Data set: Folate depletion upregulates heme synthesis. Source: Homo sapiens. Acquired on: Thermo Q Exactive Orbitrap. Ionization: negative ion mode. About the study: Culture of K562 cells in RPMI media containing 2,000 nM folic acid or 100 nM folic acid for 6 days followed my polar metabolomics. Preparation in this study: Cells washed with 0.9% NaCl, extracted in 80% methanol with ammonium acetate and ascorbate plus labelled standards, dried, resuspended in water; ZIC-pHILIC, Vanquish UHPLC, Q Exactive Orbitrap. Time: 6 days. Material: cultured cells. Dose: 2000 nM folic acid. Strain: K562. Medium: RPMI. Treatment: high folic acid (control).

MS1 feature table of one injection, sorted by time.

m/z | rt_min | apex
236.020 | 3.57 | 1.5e5
233.012 | 3.57 | 1.5e5
255.089 | 3.57 | 1.4e5
289.075 | 3.57 | 1.2e5
240.013 | 3.57 | 9.9e4
275.060 | 3.57 | 9.9e4
142.998 | 3.57 | 9.6e4
285.073 | 3.59 | 5.1e5
334.078 | 3.61 | 8.6e5
205.035 | 3.61 | 7.8e5
81.046 | 3.61 | 7.5e5
345.046 | 3.61 | 5.8e5
392.084 | 3.61 | 3.4e5
191.083 | 3.61 | 3.1e5
313.068 | 3.61 | 3.0e5
287.088 | 3.61 | 1.9e5
136.060 | 3.61 | 1.9e5
85.029 | 3.61 | 1.7e5
90.971 | 3.61 | 1.6e5
344.062 | 3.61 | 1.5e5
276.072 | 3.61 | 1.4e5
314.015 | 3.61 | 1.3e5
122.967 | 3.61 | 1.0e5
311.088 | 3.61 | 8.4e4
355.031 | 3.63 | 4.5e5
279.051 | 3.63 | 8.8e4
385.041 | 3.64 | 5.3e5
367.052 | 3.64 | 4.2e5
198.041 | 3.64 | 3.8e5
177.022 | 3.64 | 3.7e5
249.025 | 3.64 | 3.1e5
241.046 | 3.64 | 2.6e5
195.030 | 3.64 | 2.5e5
84.009 | 3.64 | 2.3e5
361.041 | 3.64 | 1.9e5
251.060 | 3.64 | 1.7e5
208.025 | 3.64 | 1.5e5
343.031 | 3.64 | 1.4e5
155.035 | 3.64 | 1.2e5
347.062 | 3.64 | 1.1e5
